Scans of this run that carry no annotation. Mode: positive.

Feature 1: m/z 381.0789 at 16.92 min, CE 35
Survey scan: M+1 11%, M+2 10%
200.9576  36
219.0562  32
247.1339  9
290.6814  9
291.2854  6
319.1189  31
335.3115  5
336.0352  7
337.0008  8
345.0389  24
362.9763  100

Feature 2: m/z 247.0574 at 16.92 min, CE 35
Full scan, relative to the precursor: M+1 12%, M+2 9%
107.0970  7
171.0728  4
172.0748  16
173.0588  5
185.1852  8
187.0642  7
191.1946  4
200.9677  57
205.2478  6
217.0416  6
229.1231  100
232.0080  21

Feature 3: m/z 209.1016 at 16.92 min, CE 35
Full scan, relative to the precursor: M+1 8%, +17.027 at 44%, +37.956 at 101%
145.0269  7
162.8497  100
167.1724  4
167.9451  13
173.0154  5
177.0453  7
191.0583  28

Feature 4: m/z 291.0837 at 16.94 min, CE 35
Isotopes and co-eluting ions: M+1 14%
156.8703  5
202.9948  4
216.8482  4
229.0761  27
231.0441  10
244.1383  18
245.0598  12
247.0256  4
254.9626  7
272.9863  100
273.9888  5

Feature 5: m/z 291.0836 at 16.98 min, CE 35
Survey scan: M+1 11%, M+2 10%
192.9684  5
229.0598  21
244.1026  13
245.1328  16
247.1373  6
255.1487  12
262.8753  6
273.1243  100

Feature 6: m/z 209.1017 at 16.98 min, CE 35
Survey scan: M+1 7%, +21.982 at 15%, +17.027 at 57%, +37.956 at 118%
135.1030  5
145.0659  6
162.8705  100
167.9901  21
172.9236  7
177.0413  12
181.0578  8
191.0421  43
192.9453  5
200.0143  5

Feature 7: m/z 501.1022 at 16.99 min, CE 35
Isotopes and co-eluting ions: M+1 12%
293.0781  46
307.0577  8
308.9125  9
321.1055  11
325.1906  6
339.1589  6
365.1286  6
367.1201  100
396.7884  11
433.4923  7
483.2059  12

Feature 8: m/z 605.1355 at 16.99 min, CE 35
396.9948  100
471.2087  8

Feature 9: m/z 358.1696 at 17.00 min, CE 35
115.0382  6
178.9508  5
208.7977  15
225.9634  5
229.1241  7
294.1621  12
295.0519  100
339.2346  8

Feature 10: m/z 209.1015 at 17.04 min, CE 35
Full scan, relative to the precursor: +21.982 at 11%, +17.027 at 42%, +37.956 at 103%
144.9704  9
162.8781  100
167.0459  5
167.8725  16
177.0653  6
181.0960  5
191.0459  31

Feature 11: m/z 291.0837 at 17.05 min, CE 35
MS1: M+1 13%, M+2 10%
201.0204  5
228.9338  19
230.9142  4
244.0362  37
245.1114  14
247.0884  11
254.9457  6
263.0494  5
272.9375  100
273.9944  4

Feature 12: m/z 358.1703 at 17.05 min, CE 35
115.0298  7
178.9213  7
208.8336  12
225.8686  4
229.1648  9
258.0916  8
258.8911  55
295.0897  100
339.7449  17

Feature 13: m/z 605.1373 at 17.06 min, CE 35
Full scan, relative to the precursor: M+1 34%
397.0411  100
443.2087  5
471.1271  5

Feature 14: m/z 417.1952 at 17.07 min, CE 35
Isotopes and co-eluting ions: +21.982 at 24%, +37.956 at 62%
169.1694  22
238.8975  16
242.9098  28
254.1554  63
256.1953  16
272.2446  20
283.1704  17
284.0971  46
327.2036  82
335.2159  48
338.2720  15
344.8075  20
350.6887  23
370.9739  25
395.3203  78
398.0230  26
399.1344  100
404.3197  64

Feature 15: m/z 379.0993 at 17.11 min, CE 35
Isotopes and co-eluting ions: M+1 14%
181.1137  43
182.0349  9
216.0328  13
230.8779  19
240.8324  11
243.0954  9
247.1186  13
274.9296  28
276.1732  7
277.0945  16
288.9515  12
290.9802  7
317.0217  23
319.0647  11
321.1537  31
333.0892  20
342.9859  26
360.9749  100

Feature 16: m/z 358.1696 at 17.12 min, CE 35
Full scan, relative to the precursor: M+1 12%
114.9465  6
208.9573  9
258.1381  13
258.9682  22
294.8946  100
339.6808  10
340.7207  70

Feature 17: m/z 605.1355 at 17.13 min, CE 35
397.0969  100

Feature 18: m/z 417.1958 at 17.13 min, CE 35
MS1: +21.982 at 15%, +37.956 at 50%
208.8111  22
255.2401  11
282.8321  17
284.2659  13
285.2259  20
287.0107  14
301.3468  12
310.8652  24
321.1770  13
325.7420  25
328.8792  17
337.0239  12
344.9088  9
353.2658  13
357.0389  15
380.7271  18
399.0399  100
400.1572  29

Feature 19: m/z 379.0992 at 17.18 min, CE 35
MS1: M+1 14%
181.0836  97
221.0609  13
231.0612  19
247.0838  19
263.8135  12
288.1577  20
289.1766  27
291.1427  29
316.8461  18
318.9311  13
321.1356  25
333.0610  40
334.0253  15
343.0370  21
349.1936  24
351.0533  20
360.1911  26
361.0327  100

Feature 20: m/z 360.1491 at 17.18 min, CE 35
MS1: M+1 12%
144.9326  4
179.9657  6
198.1835  6
258.8895  6
288.7058  15
296.9511  7
306.8407  11
324.1379  15
324.8575  100
342.3683  18
342.9815  72

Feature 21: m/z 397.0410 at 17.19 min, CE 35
216.9348  4
248.8651  48
260.9338  45
262.9908  59
272.9558  9
280.8432  47
289.0825  6
306.8550  100
309.0578  12
332.9846  5
335.1400  71
351.1177  48
361.0639  7
378.9718  83

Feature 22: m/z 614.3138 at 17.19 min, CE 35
259.1370  6
406.4156  13
416.3917  7
420.0264  13
431.1728  9
434.0835  21
438.0797  100
452.3358  8
479.9228  44
481.4362  12
510.0998  18
514.2773  6
517.5778  11
526.8322  18
550.0759  26
586.9932  23
596.4106  29

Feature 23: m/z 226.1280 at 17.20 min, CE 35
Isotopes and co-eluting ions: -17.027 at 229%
162.8855  13
180.0925  11
191.0677  5
208.1943  32
208.8681  100

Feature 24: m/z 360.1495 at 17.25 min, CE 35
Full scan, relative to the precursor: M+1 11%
127.0580  5
163.0400  6
180.0239  8
198.0034  6
258.9533  5
271.2411  4
289.0933  15
307.0526  5
324.1471  14
324.8647  100
341.3894  10
342.8284  74

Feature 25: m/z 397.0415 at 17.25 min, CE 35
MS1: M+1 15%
248.9466  44
260.9243  47
263.0219  64
272.9308  13
280.8831  41
289.1080  10
306.9645  100
309.0545  8
333.0465  5
335.1106  76
351.1060  52
360.9321  6
378.9712  91

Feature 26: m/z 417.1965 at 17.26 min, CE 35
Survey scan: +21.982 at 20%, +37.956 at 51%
254.7415  15
283.2177  22
289.0681  20
301.1784  49
321.2951  12
322.3923  28
324.8466  19
325.6945  38
327.1864  20
329.1381  38
336.3584  19
370.9311  41
372.2798  15
375.0631  14
394.4518  19
399.0060  100
400.0716  22
408.0724  25

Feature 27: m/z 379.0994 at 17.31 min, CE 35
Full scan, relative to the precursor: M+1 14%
130.0010  5
201.0448  26
219.0232  28
247.1104  7
275.1678  5
290.9986  13
319.0678  23
321.0792  7
335.1802  10
336.9953  14
345.1441  17
358.1198  4
363.1841  100

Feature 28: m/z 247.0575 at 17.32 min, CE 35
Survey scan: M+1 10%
171.9146  5
177.0784  4
191.0844  6
200.9427  32
205.9848  8
211.0271  4
218.8666  12
228.9438  100
232.0036  28
234.9886  4

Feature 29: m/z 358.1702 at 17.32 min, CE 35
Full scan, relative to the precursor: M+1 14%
127.0640  4
162.9850  4
180.0249  8
198.0607  5
288.8391  18
294.2014  5
296.9055  6
306.7900  16
324.1642  15
324.9470  100
341.4083  5
342.1842  17
342.9538  79

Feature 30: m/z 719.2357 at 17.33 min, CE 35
283.0263  73
419.3167  90
527.0673  54
543.0817  70
549.1956  70
556.3163  93
585.0629  100
614.5016  54
627.6442  51
632.9975  93

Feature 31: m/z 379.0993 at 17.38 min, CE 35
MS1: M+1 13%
130.1232  6
200.9766  35
219.0229  25
232.8015  5
247.0787  5
275.0481  8
291.0306  9
319.1420  19
334.1047  4
334.9392  7
337.1099  8
345.0482  24
362.9657  100

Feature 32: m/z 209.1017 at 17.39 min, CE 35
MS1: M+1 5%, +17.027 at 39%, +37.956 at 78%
144.8518  8
162.9631  100
168.0839  13
181.0028  5
191.1285  29

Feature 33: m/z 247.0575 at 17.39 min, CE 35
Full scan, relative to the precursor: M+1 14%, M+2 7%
86.0114  5
141.0503  6
167.0587  9
172.0398  14
173.0591  6
174.8276  4
187.0063  10
189.0738  6
200.9575  48
204.8842  7
219.0137  7
229.0308  100
232.0418  37

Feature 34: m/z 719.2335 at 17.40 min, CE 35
397.1013  10
423.0549  35
467.1718  22
481.2392  46
496.9130  92
516.2978  98
521.2656  64
557.0349  47
584.8596  100
614.6708  41
702.8204  50

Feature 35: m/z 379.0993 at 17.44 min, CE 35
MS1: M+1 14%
130.0645  7
201.1052  27
219.0448  34
246.9816  8
275.2420  5
290.8925  18
319.0509  25
321.2213  8
335.0583  4
336.3601  4
337.1118  10
344.9102  30
363.1374  100
370.9952  4

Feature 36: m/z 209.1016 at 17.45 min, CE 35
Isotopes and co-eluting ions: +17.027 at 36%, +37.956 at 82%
145.0161  10
153.0644  9
163.0747  100
165.0487  5
167.7899  33
177.0310  7
181.0578  7
190.9919  43

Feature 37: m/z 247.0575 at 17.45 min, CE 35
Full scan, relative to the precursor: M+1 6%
86.0919  6
126.8677  4
147.1440  4
147.9733  4
152.9593  4
163.0235  5
166.9052  7
171.9779  11
172.9161  5
185.1137  5
187.2354  15
189.0633  7
191.1599  7
201.1381  47
205.0244  13
210.1529  4
229.1027  100
232.0141  37

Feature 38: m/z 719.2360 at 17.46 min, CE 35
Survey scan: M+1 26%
271.0441  68
330.0956  14
379.0412  24
415.2675  58
422.8621  85
458.8505  46
496.9929  100
585.3718  11
607.4371  51
608.7582  42
615.0876  14
639.0576  23
659.1625  26

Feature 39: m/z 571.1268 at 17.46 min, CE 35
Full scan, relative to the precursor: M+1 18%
230.0079  4
275.9509  6
335.1287  7
363.1220  22
365.1439  5
379.1841  5
394.9888  100
396.9304  9
432.4551  5
436.0402  5
437.1338  11
466.1968  5
525.0374  7
541.4180  6
553.0519  36

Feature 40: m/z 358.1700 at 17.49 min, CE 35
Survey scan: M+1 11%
115.0106  7
208.8920  15
259.1062  20
294.8317  100
340.1189  12
340.7865  62

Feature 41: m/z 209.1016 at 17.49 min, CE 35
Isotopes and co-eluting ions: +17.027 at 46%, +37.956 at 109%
162.8772  100
166.9967  4
167.9918  14
191.0312  21
192.9943  4

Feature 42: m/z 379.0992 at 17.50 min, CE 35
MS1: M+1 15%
230.8884  9
255.1873  7
273.0134  5
277.1616  4
289.0002  7
313.0018  4
318.0950  12
320.6581  5
333.1406  5
333.9029  14
336.0428  100
345.3728  5
347.2869  7
349.2853  4
361.2302  12
362.2662  14

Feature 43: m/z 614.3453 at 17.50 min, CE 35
336.1005  5
341.2529  7
392.1704  6
401.9258  7
438.0648  100
439.9266  4
452.3297  8
515.1874  6
578.6125  8
597.2570  8

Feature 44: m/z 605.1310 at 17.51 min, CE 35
397.0594  100
471.2549  6

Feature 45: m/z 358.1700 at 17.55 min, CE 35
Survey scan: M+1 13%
115.0405  8
208.8668  13
258.7485  35
294.1804  15
295.0267  100
340.3053  34
340.9598  30

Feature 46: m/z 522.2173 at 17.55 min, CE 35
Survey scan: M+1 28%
165.0193  19
182.0647  100
393.1063  4

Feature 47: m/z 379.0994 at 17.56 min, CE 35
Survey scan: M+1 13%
231.8706  5
234.8853  7
243.0227  6
244.1742  9
247.2443  20
255.9753  5
275.1366  5
286.2391  7
300.9082  6
314.2133  5
319.2119  6
333.0956  19
336.0735  100
345.1680  7
349.0219  7
350.2141  11
361.1648  11
362.2032  9

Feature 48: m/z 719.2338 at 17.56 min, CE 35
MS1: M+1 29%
246.9915  35
379.1599  48
381.1993  39
395.4402  19
427.2945  57
436.1747  60
499.0974  42
586.7380  17
623.1657  56
658.9651  23
675.1891  63
702.9125  100

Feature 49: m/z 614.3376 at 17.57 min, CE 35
271.2255  9
288.1983  11
328.0731  9
331.9503  4
391.7844  10
405.1499  9
406.1508  8
434.2519  10
438.0987  100
461.1237  6
482.2242  17
492.5463  4
524.3828  5
540.8237  8

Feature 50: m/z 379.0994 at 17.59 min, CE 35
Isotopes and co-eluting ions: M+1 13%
152.0361  13
181.0382  100
230.8631  18
243.1222  13
247.1076  45
272.0548  42
277.0235  19
288.8780  24
291.0690  22
316.9873  16
332.1587  12
333.0071  64
335.3448  19
342.8340  17
349.0806  20
356.2770  10
360.1270  12
361.0755  30

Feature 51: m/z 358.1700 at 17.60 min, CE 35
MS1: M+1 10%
114.9086  5
178.8979  5
208.9825  13
257.9188  7
258.9089  30
294.9283  100
339.2377  4
339.9578  5
340.7370  63

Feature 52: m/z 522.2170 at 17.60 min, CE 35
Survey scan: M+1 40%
165.0714  17
182.1365  100

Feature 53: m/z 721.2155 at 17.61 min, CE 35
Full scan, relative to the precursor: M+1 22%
379.4270  20
381.9641  17
427.2953  18
516.9680  50
544.6627  23
587.1849  89
589.3666  38
647.2597  24
659.4733  14
703.1866  100

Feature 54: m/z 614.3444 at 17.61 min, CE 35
300.8218  8
316.1138  6
332.0563  4
334.2396  6
423.7820  7
438.0948  100
466.2051  9
550.0559  8
552.3023  10
572.9499  5
596.0613  18
599.8049  7

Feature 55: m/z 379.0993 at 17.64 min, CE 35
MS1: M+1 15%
181.0494  62
182.0788  45
231.0143  21
247.1855  26
255.3119  20
276.0257  40
289.0321  28
291.2408  21
304.3607  17
312.8463  27
313.8806  53
319.1740  27
321.2477  20
323.2950  17
332.3398  16
333.0909  23
360.3880  18
361.1384  100

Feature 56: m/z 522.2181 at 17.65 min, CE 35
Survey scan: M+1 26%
164.9500  14
182.0542  100

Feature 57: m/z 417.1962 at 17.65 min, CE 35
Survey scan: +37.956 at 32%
208.9184  15
228.1422  16
282.8629  12
283.9810  7
285.2727  12
312.1032  15
313.2561  24
326.9025  19
329.0930  8
335.9289  14
339.2520  11
355.3417  18
365.2958  8
371.3330  19
375.1504  21
399.0116  100
400.3145  11
408.3034  12

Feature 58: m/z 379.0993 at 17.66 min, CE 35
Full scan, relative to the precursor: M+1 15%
216.8574  20
233.2686  9
243.1554  15
245.2332  9
247.0727  30
252.1300  10
255.1538  8
276.0691  12
277.2845  12
290.9802  14
292.0786  19
292.8811  11
301.2629  9
318.1239  14
333.1655  11
336.1287  100
361.2634  12
362.1686  88

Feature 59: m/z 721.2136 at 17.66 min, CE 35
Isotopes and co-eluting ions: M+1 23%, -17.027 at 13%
240.9303  27
381.0867  26
559.0847  75
575.2783  100
586.9752  77
589.4036  17
659.6205  60

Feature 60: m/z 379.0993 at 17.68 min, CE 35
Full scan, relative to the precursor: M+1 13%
180.9547  12
217.0340  11
230.8205  16
239.0043  18
247.1192  23
249.1572  14
263.2595  10
277.0357  9
289.0300  10
307.0826  13
313.1104  17
316.9549  17
319.1355  32
333.1603  17
334.0679  17
351.3199  10
360.0733  9
361.1324  100

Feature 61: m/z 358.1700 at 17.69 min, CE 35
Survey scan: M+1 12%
126.9582  4
145.1161  4
162.8285  5
198.0631  5
272.0985  10
276.9803  7
289.0958  16
294.0468  9
294.8333  9
297.0191  7
306.8039  10
324.8049  100
342.1974  17
343.0143  58

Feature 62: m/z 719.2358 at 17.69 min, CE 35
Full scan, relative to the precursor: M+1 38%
585.3087  93
614.8312  80
701.8283  75
703.7964  100

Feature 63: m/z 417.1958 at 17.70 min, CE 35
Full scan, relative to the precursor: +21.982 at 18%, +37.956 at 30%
136.9576  18
162.8287  23
285.0285  18
294.2315  21
296.2259  22
308.8802  32
313.1504  48
326.8352  23
328.1720  25
329.0219  34
341.0945  26
356.6592  27
370.7618  16
376.1121  17
398.4364  69
399.1637  100
400.1241  30
402.9260  14

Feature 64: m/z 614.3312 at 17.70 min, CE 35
221.2822  15
320.2091  5
332.1315  8
361.1096  5
373.7977  8
392.0347  4
395.1888  6
433.9269  8
438.0526  100
444.0566  9
481.2469  8
485.4630  11
510.3419  5
514.1466  4
596.2062  6

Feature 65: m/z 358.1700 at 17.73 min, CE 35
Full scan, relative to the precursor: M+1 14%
144.8542  4
180.0229  7
197.9936  5
260.2050  5
288.3021  5
289.0203  10
294.2350  12
295.2541  4
296.0450  10
297.0034  7
306.3380  4
307.0225  10
323.9347  14
324.9010  100
342.8551  100

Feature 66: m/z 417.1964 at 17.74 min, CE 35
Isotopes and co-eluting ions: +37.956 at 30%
181.9150  25
255.1161  29
267.3330  50
283.2863  18
301.2043  18
312.8193  58
332.3960  25
354.2374  44
370.8954  71
376.0274  54
381.3792  44
395.2457  32
397.1142  33
398.1230  27
398.8496  100
407.3679  39
408.1054  30
408.7879  31

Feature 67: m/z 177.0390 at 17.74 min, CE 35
94.9313  5
129.0050  7
140.9406  100

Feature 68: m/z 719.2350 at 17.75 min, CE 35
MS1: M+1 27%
244.9785  100
397.0286  44
570.3655  45

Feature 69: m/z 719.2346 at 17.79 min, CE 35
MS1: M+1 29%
420.2493  60
475.9330  100
511.3701  39
542.9720  43
549.0601  75
556.7206  31
566.1500  54
586.9016  59
621.1453  33
629.0035  25

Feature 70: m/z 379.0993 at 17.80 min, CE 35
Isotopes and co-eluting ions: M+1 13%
129.9623  6
201.0566  26
219.0190  34
275.0497  6
290.9365  9
293.0008  14
319.2019  12
334.2011  5
335.0087  6
336.1971  6
337.1865  9
345.1315  24
363.0298  100

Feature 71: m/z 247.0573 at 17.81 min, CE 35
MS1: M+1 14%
86.0454  19
134.0506  5
156.1224  5
166.9107  7
171.9269  12
182.9101  4
187.1015  5
191.1202  5
200.9989  59
211.2474  8
219.0313  11
227.9713  4
229.0622  100
232.1125  29

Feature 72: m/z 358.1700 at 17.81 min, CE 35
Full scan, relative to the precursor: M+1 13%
198.0578  4
288.9441  13
294.1515  6
295.3103  5
296.3080  8
297.1908  5
306.6990  6
324.7537  100
342.2990  18
343.0275  43

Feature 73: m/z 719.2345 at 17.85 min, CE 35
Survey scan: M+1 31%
379.1590  17
437.1943  36
472.4282  15
520.8798  100
538.8749  57
556.6373  28
557.3417  55
585.0091  52
655.6682  44
672.9304  9

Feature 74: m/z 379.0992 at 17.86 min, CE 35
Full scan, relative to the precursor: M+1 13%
200.9321  26
219.0470  31
262.8492  4
275.2054  9
291.0036  9
318.9956  26
320.9677  5
335.1037  8
336.2230  6
345.0333  22
363.1618  100
365.0346  5

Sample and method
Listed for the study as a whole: Petroselinum crispum, blank sample
Acquired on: LTQ-FT (Thermo Fisher Scientific)
This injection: cultivar: Paramount; treatment: cultivation shelf grown, 34S labeled; organism: Petroselinum crispum; tissue: shoot
Project: LC-MS analysis of parsley
